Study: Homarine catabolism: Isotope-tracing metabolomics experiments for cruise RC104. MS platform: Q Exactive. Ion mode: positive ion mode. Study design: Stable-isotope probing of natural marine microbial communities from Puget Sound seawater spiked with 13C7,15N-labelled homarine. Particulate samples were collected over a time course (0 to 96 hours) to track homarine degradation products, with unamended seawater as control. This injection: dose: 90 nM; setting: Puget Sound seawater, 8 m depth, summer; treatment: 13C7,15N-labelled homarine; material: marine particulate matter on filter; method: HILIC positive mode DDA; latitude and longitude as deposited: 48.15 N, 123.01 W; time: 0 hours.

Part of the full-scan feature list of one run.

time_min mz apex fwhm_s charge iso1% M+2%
10.33 127.0502 1.6e4 13 - - -
10.33 602.0170 1.4e4 11 - - -
10.33 234.0407 1.4e4 25 - - -
10.35 153.9838 4.1e4 75 - - -
10.35 337.0511 3.8e4 14 - - -
10.35 311.5483 3.4e4 31 - - -
10.35 101.0713 3.1e4 24 - - -
10.35 312.5468 3.1e4 33 - - -
10.35 222.1157 2.9e4 18 - - -
10.35 420.5501 2.8e4 36 - - -
10.35 503.0507 2.7e4 31 - - -
10.35 364.5513 2.2e4 14 - - -
10.35 162.0890 1.6e4 9 - - -
10.35 143.0639 1.5e4 27 - - -
10.37 716.0250 4.1e4 52 - - -
10.37 603.0654 3.4e4 32 - - -
10.37 658.0662 2.8e4 33 - - -
10.37 313.5454 2.8e4 23 - - -
10.37 554.5555 2.8e4 18 - - -
10.37 197.0101 2.7e4 62 - - -
10.37 232.0437 2.4e4 39 - - -
10.37 129.0930 1.8e4 12 - - -
10.37 165.1467 1.6e4 19 - - -
10.37 91.0421 1.5e4 10 - - -
10.37 129.0393 1.4e4 10 - - -
10.37 871.5754 1.2e4 12 - - -
10.37 258.9897 1.0e4 50 - - -
10.39 389.0560 4.1e4 27 - - -
10.39 417.5544 3.5e4 28 - - -
10.39 185.1284 2.9e4 15 - - -
10.39 129.4460 2.5e4 14 - - -
10.39 99.0557 1.9e4 16 - - -
10.39 741.0976 1.5e4 34 - - -
10.39 199.0049 1.3e4 42 - - -
10.39 340.1225 1.1e4 10 - - -
10.42 708.0724 3.7e4 10 - - -
10.42 366.5487 3.0e4 10 - - -
10.42 187.1441 2.1e4 20 - - -
10.42 234.9895 1.9e4 51 - - -
10.42 131.0724 1.9e4 18 - - -
10.42 167.9576 1.8e4 47 - - -
10.42 879.0645 1.3e4 9 - - -
10.44 172.0067 3.8e4 70 - - -
10.44 447.0516 3.5e4 33 - - -
10.44 195.0130 3.3e4 43 - - -
10.44 341.0448 2.4e4 28 - - -
10.44 874.5719 1.7e4 13 - - -
10.44 206.9871 1.5e4 49 - - -
10.44 610.0554 1.5e4 15 - - -
10.44 872.5744 1.3e4 20 - - -
10.44 598.0223 1.1e4 9 - - -
10.44 141.1385 9.4e3 17 - - -
10.46 821.0697 2.6e4 30 - - -
10.46 123.0489 1.8e4 10 - - -
10.46 220.9608 1.6e4 38 - - -
10.46 873.5747 1.5e4 8 - - -
10.46 601.0186 1.5e4 29 - - -
10.46 212.0201 1.3e4 46 - - -
10.46 89.0714 8.8e3 6 - - -
10.48 877.0686 3.7e4 32 - - -
10.48 158.1175 2.6e4 23 - - -
10.48 181.9988 1.4e4 34 - - -
10.48 664.0566 1.3e4 15 - - -
10.48 188.1047 1.1e4 11 - - -
10.48 128.0707 8.0e3 8 - - -
10.50 115.0602 2.3e4 92 - - -
10.50 365.5501 2.2e4 35 - - -
10.50 817.0750 1.7e4 13 - - -
10.50 555.5538 1.7e4 24 - - -
10.50 112.0953 1.5e4 58 - - -
10.50 126.0374 1.2e4 18 - - -
10.50 145.0688 1.2e4 8 - - -
10.50 292.9271 1.2e4 18 - - -
10.52 138.0219 2.3e4 29 - - -
10.52 743.0940 1.6e4 7 - - -
10.52 711.5681 1.4e4 18 - - -
10.52 165.0579 1.3e4 15 - - -
10.52 205.1263 1.1e4 23 - - -
10.52 186.0543 9.4e3 26 - - -
10.52 218.9636 8.8e3 8 - - -
10.54 344.0411 3.0e4 39 - - -
10.54 182.9703 2.3e4 51 - - -
10.54 238.9837 1.6e4 51 - - -
10.54 165.9606 1.5e4 48 - - -
10.54 722.0517 1.0e4 6 - - -
10.57 166.0532 3.8e4 42 - - -
10.57 97.0288 3.1e4 15 - - -
10.57 93.0551 2.1e4 18 - - -
10.57 223.9542 1.7e4 52 - - -
10.57 409.0140 1.4e4 15 - - -
10.57 189.1119 1.2e4 8 - - -
10.57 234.1335 1.1e4 28 - - -
10.57 206.1135 8.8e3 15 - - -
10.57 89.0602 7.0e3 8 - - -
10.59 151.0423 3.7e4 18 - - -
10.59 199.0138 3.2e4 52 - - -
10.59 300.1650 3.2e4 18 - - -
10.59 85.0290 1.9e4 19 - - -
10.59 193.0893 1.4e4 12 - - -
10.59 162.1277 1.4e4 40 - - -
10.59 188.0917 1.2e4 65 - - -
10.59 145.0495 1.1e4 12 - - -
10.59 762.0250 9.4e3 10 - - -
10.61 184.9674 2.4e4 48 - - -
10.61 313.0532 1.7e4 19 - - -
10.61 110.0716 1.1e4 11 - - -
10.63 174.9880 2.2e4 38 - - -
10.63 188.1280 2.2e4 19 - - -
10.63 157.1699 1.6e4 27 - - -
10.63 163.0600 1.6e4 15 - - -
10.63 213.0946 1.1e4 16 - - -
10.63 345.0024 9.0e3 21 - - -
10.63 260.0550 8.4e3 15 - - -
10.63 73.0347 7.7e3 10 - - -
10.66 202.1073 2.1e4 30 - - -
10.66 117.0661 1.3e4 30 - - -
10.66 358.5097 1.2e4 11 - - -
10.66 368.4955 1.1e4 33 - - -
10.66 201.0109 1.1e4 47 - - -
10.66 104.0372 8.4e3 10 - - -
10.68 186.9646 1.2e4 20 - - -
10.68 173.0590 1.1e4 35 - - -
10.68 303.1549 1.1e4 11 - - -
10.68 131.1179 9.1e3 10 - - -
10.71 242.2225 1.4e4 27 - - -
10.71 172.1525 9.5e3 12 - - -
10.71 199.9609 7.2e3 16 - - -
10.73 98.9846 3.5e4 32 - - -
10.73 247.1651 1.4e4 29 - - -
10.73 214.0644 1.3e4 16 - - -
10.75 186.9712 1.7e4 42 - - -
10.75 187.9842 1.2e4 39 - - -
10.75 193.1335 1.0e4 39 - - -
10.78 116.1072 1.3e4 71 - - -
10.78 712.5668 1.1e4 7 - - -
10.78 144.1383 9.2e3 32 - - -
10.78 183.9959 9.1e3 8 - - -
10.78 279.1590 7.5e3 18 - - -
10.80 223.0964 1.3e4 42 - - -
10.80 130.9802 1.2e4 18 - - -
10.80 188.9682 1.1e4 34 - - -
10.80 163.0116 8.6e3 23 - - -
10.80 218.9636 8.3e3 19 - - -
10.82 147.0763 3.4e4 28 - - -
10.82 86.0844 2.3e4 55 - - -
10.82 275.1348 1.7e4 22 - - -
10.82 140.0107 1.5e4 30 - - -
10.82 165.0950 1.0e4 14 - - -
10.82 98.0717 1.0e4 8 - - -
10.82 183.0300 9.7e3 23 - - -
10.82 212.0738 9.7e3 19 - - -
10.82 211.0747 9.4e3 14 - - -
10.82 172.9548 6.8e3 15 - - -
10.84 213.9812 1.6e4 47 - - -
10.84 173.0209 1.4e4 12 - - -
10.84 199.1804 1.3e4 65 - - -
10.84 161.9871 8.2e3 12 - - -
10.84 195.0067 8.0e3 18 - - -
10.87 95.0496 2.7e4 26 - - -
10.87 112.0760 1.1e4 40 - - -
10.87 203.0432 1.1e4 20 - - -
10.87 269.0269 1.0e4 10 - - -
10.87 170.9512 8.6e3 12 - - -
10.87 122.0846 7.9e3 11 - - -
10.89 104.0742 1.7e4 27 - - -
10.89 167.0865 1.1e4 22 - - -
10.89 132.9840 7.7e3 15 - - -
10.91 189.1233 3.7e4 22 - - -
10.91 168.0961 3.2e4 26 - - -
10.91 201.1233 2.0e4 23 - - -
10.91 185.9871 1.8e4 51 - - -
10.93 117.9547 1.9e4 40 - - -
10.93 215.0889 1.4e4 29 - - -
10.93 166.0894 1.1e4 21 - - -
10.93 128.0707 1.1e4 149 - - -
10.93 151.0826 9.2e3 23 - - -
10.93 236.0738 8.4e3 11 - - -
10.96 176.9915 2.1e4 42 - - -
10.96 161.0920 1.5e4 23 - - -
10.96 74.0328 9.7e3 15 - - -
10.96 359.5082 8.1e3 11 - - -
10.96 392.2871 7.8e3 12 - - -
10.98 200.0435 4.0e4 55 - - -
10.98 130.0863 3.3e4 27 - - -
10.98 160.0734 1.8e4 19 - - -
10.98 299.9088 1.2e4 32 - - -
11.00 181.1084 3.3e4 25 - - -
11.00 265.9293 2.6e4 27 - - -
11.00 146.0811 1.9e4 31 - - -
11.00 112.0620 1.2e4 14 - - -
11.00 387.8462 7.8e3 11 - - -
11.02 160.9768 1.6e4 16 - - -
11.02 88.1126 1.3e4 60 - - -
11.02 102.5358 1.0e4 23 - - -
11.02 104.0372 7.4e3 19 - - -
11.05 253.1410 3.0e4 16 - - -
11.05 252.9036 1.7e4 31 - - -
11.05 192.0865 1.4e4 33 - - -
11.05 313.8825 1.4e4 38 - - -
11.05 173.0920 1.4e4 19 - - -
11.05 279.9032 1.2e4 22 - - -
11.05 114.0552 1.1e4 26 - - -
11.05 303.9096 1.1e4 23 - - -
11.05 202.9593 1.1e4 10 - - -
11.05 214.0172 9.9e3 33 - - -
11.05 187.1262 8.2e3 27 - - -
11.05 399.8295 7.3e3 14 - - -
11.07 278.1403 3.7e4 14 - - -
11.07 115.0589 2.9e4 96 - - -
11.07 293.9236 2.2e4 55 - - -
11.07 202.0406 2.0e4 50 - - -
11.07 275.9556 2.0e4 23 - - -
11.07 251.1118 1.2e4 11 - - -
11.07 383.8519 1.2e4 19 - - -
11.07 253.1826 1.1e4 11 - - -
11.07 307.9038 9.6e3 18 - - -
11.07 290.2686 9.0e3 15 - - -
11.07 95.0860 8.9e3 10 - - -
11.07 159.9354 8.5e3 12 - - -
11.09 293.9300 3.9e4 20 - - -
11.09 250.1284 3.8e4 24 - - -
11.09 198.9650 3.7e4 50 - - -
11.09 288.9328 2.1e4 15 - - -
11.09 99.9803 1.5e4 34 - - -
11.09 102.0553 1.5e4 31 - - -
11.09 174.0105 1.4e4 45 - - -
11.09 385.8490 1.2e4 29 - - -
11.09 133.9680 1.0e4 27 - - -
11.12 200.9621 2.7e4 45 - - -
11.12 305.9067 1.9e4 24 - - -
11.12 277.9527 1.9e4 41 - - -
11.12 250.9065 1.8e4 22 - - -
11.12 277.9059 1.6e4 10 - - -
11.12 295.9272 1.5e4 15 - - -
11.12 263.9322 1.4e4 41 - - -
11.12 261.9838 1.3e4 15 - - -
11.12 305.9002 1.2e4 10 - - -
11.12 310.8621 9.4e3 7 - - -
11.12 172.1524 8.8e3 39 - - -
11.12 313.1431 8.8e3 33 - - -
11.14 291.9329 2.9e4 38 - - -
11.14 303.9031 2.0e4 33 - - -
11.14 296.8819 1.6e4 11 - - -
11.14 315.8797 1.5e4 42 - - -
11.14 83.5364 1.2e4 12 - - -
11.14 262.9499 1.2e4 16 - - -
11.14 254.9007 8.5e3 12 - - -
11.16 259.9865 3.5e4 18 - - -
11.16 301.9059 2.5e4 51 - - -
11.16 160.0967 2.5e4 22 - - -
11.16 294.8846 2.4e4 23 - - -
11.16 273.9668 1.2e4 8 - - -
11.18 286.9764 3.0e4 11 - - -
11.18 356.1175 2.3e4 16 - - -
11.18 256.9871 2.1e4 7 - - -
11.18 242.9866 2.0e4 15 - - -
11.18 145.0010 2.0e4 38 - - -
11.18 234.9377 1.7e4 8 - - -
11.18 232.9404 1.7e4 9 - - -
11.18 258.9848 1.6e4 7 - - -
11.18 216.9629 1.6e4 19 - - -
11.18 260.9526 1.4e4 22 - - -
11.18 332.0750 1.4e4 30 - - -
11.18 288.9735 1.4e4 9 - - -
11.18 91.5428 1.3e4 15 - - -
11.18 80.9484 1.3e4 26 - - -
11.18 83.0380 1.1e4 15 - - -
11.18 277.1439 8.9e3 9 - - -
11.18 121.0690 7.9e3 12 - - -
11.18 83.0176 7.6e3 12 - - -
11.18 115.0949 6.9e3 27 - - -
11.21 242.0204 3.7e4 14 - - -
11.21 140.0040 2.4e4 5 - - -
11.21 216.9715 2.3e4 14 - - -
11.21 184.0370 1.5e4 44 - - -
11.21 244.9840 1.3e4 16 - - -
11.21 139.9722 1.2e4 9 - - -
11.21 217.0073 1.2e4 16 - - -
11.21 159.1491 1.0e4 26 - - -
11.21 158.1539 8.2e3 9 - - -
11.21 355.3676 7.6e3 7 - - -
11.23 74.0607 2.7e4 34 - - -
11.23 117.1136 2.5e4 6 - - -
11.23 161.0630 2.5e4 15 - - -
11.23 153.0900 2.1e4 9 - - -
11.23 143.0451 2.0e4 16 - - -
11.23 99.0444 2.0e4 18 - - -
11.23 198.1277 1.2e4 77 - - -
11.23 243.0163 9.4e3 7 - - -
11.25 203.1389 3.2e4 23 - - -
11.25 397.9707 1.7e4 7 - - -
11.25 123.3940 1.5e4 22 - - -
11.25 158.0811 1.3e4 39 - - -
11.25 123.0151 1.1e4 8 - - -
11.27 175.0712 4.2e4 22 - - -
11.27 383.3992 2.1e4 201 - - -
11.27 162.1276 1.4e4 53 - - -
11.27 163.5246 1.3e4 31 - - -
11.27 503.9103 8.7e3 12 - - -
11.27 368.9574 8.3e3 21 - - -
11.27 184.1806 8.1e3 11 - - -
11.27 311.9658 7.9e3 9 - - -
11.27 146.0922 7.8e3 9 - - -
11.27 186.1963 7.8e3 12 - - -
11.27 130.9327 7.0e3 7 - - -
11.30 95.0495 2.6e4 8 - - -
11.30 246.1101 2.6e4 11 - - -
11.30 123.0073 2.2e4 190 - - -
11.30 190.1184 1.8e4 13 - - -
11.30 246.0217 1.7e4 15 - - -
11.30 215.0890 1.6e4 53 - - -
11.30 230.0895 1.4e4 16 - - -
11.30 201.0012 1.3e4 34 - - -
11.30 130.1339 1.1e4 41 - - -
11.30 180.0616 1.0e4 16 - - -
11.30 148.0037 9.0e3 13 - - -
11.30 203.0400 8.8e3 16 - - -
11.30 226.0240 8.0e3 15 - - -
11.30 144.0654 8.0e3 15 - - -
11.32 165.0508 3.6e4 23 - - -
11.32 184.0454 2.4e4 19 - - -
11.32 269.1049 2.0e4 17 - - -
11.32 189.0869 1.4e4 18 - - -
11.32 178.0824 1.4e4 46 - - -
11.32 68.0502 1.3e4 68 - - -
11.32 125.1074 1.3e4 66 - - -
11.32 275.0907 1.1e4 61 - - -
11.32 184.1443 1.0e4 28 - - -
11.32 188.9911 1.0e4 9 - - -
11.32 186.0998 9.0e3 11 - - -
11.34 250.1105 1.4e4 20 - - -
11.34 74.5312 1.2e4 78 - - -
11.34 229.0102 1.1e4 10 - - -
11.34 106.0379 1.1e4 60 - - -
11.34 141.1385 1.0e4 19 - - -
11.34 186.0359 1.0e4 12 - - -
11.34 143.0188 8.9e3 16 - - -
11.34 256.1652 7.2e3 13 - - -
11.36 189.0178 2.0e4 15 - - -
11.36 168.0253 1.8e4 20 - - -
11.36 288.0346 1.3e4 13 - - -
11.36 147.0746 1.3e4 8 - - -
11.36 184.0735 1.2e4 20 - - -
11.36 193.1335 1.1e4 64 - - -
11.36 235.1038 1.1e4 15 - - -
11.36 74.0331 9.9e3 26 - - -
11.36 394.0065 9.7e3 57 - - -
11.36 257.1528 9.4e3 9 - - -
11.36 60.0674 7.6e3 8 - - -
11.39 89.1078 3.1e4 189 - - -
11.39 133.0738 1.6e4 15 - - -
11.39 242.1149 1.2e4 19 - - -
11.39 376.0141 1.2e4 9 - - -
11.39 131.0815 1.1e4 24 - - -
11.39 208.1695 1.1e4 23 - - -
11.39 346.9496 8.8e3 9 - - -
11.39 107.0607 8.7e3 88 - - -
11.39 153.0505 8.6e3 49 - - -
11.39 243.2066 7.8e3 12 - - -
11.39 226.1800 7.3e3 18 - - -
11.41 163.0328 4.2e4 189 - - -
11.41 230.0786 1.3e4 15 - - -
11.41 359.1382 1.2e4 62 - - -
11.41 234.1851 1.0e4 84 - - -
11.41 186.1852 1.0e4 74 - - -
11.41 237.0007 9.0e3 11 - - -
11.41 215.1455 8.3e3 15 - - -
11.41 114.0665 8.2e3 15 - - -
11.41 76.0763 7.8e3 12 - - -
11.43 437.9964 4.1e4 60 - - -
11.43 321.1057 3.5e4 13 - - -
11.43 271.0079 3.1e4 187 - - -
11.43 252.0677 1.8e4 15 - - -
11.43 234.0693 1.7e4 15 - - -
11.43 91.0544 1.6e4 49 - - -
11.43 259.1070 1.1e4 11 - - -
11.43 280.9986 1.0e4 56 - - -
11.43 142.1226 8.1e3 8 - - -
11.43 210.0472 7.4e3 19 - - -
11.43 74.0931 6.9e3 6 - - -
11.45 282.1181 3.7e4 20 - - -
11.45 132.0655 3.5e4 21 - - -
11.45 123.0315 3.4e4 13 - - -
11.45 183.1604 2.4e4 79 - - -
11.45 284.1966 1.9e4 189 - - -
11.45 160.0734 1.8e4 13 - - -
11.45 223.0500 1.2e4 50 - - -
11.45 86.0970 9.3e3 11 - - -
11.45 141.1134 9.0e3 8 - - -
11.45 158.1540 8.1e3 7 - - -
11.45 187.1263 7.9e3 28 - - -
11.47 156.9906 4.1e4 147 - - -
11.47 95.0495 2.6e4 13 - - -
11.47 185.0259 1.8e4 96 - - -
11.47 396.3945 1.2e4 43 - - -
11.47 346.9875 8.1e3 20 - - -
11.47 164.0281 7.5e3 49 - - -
11.47 352.2592 7.4e3 21 - - -
11.47 158.0964 6.9e3 15 - - -
11.49 227.0181 4.2e4 189 - - -
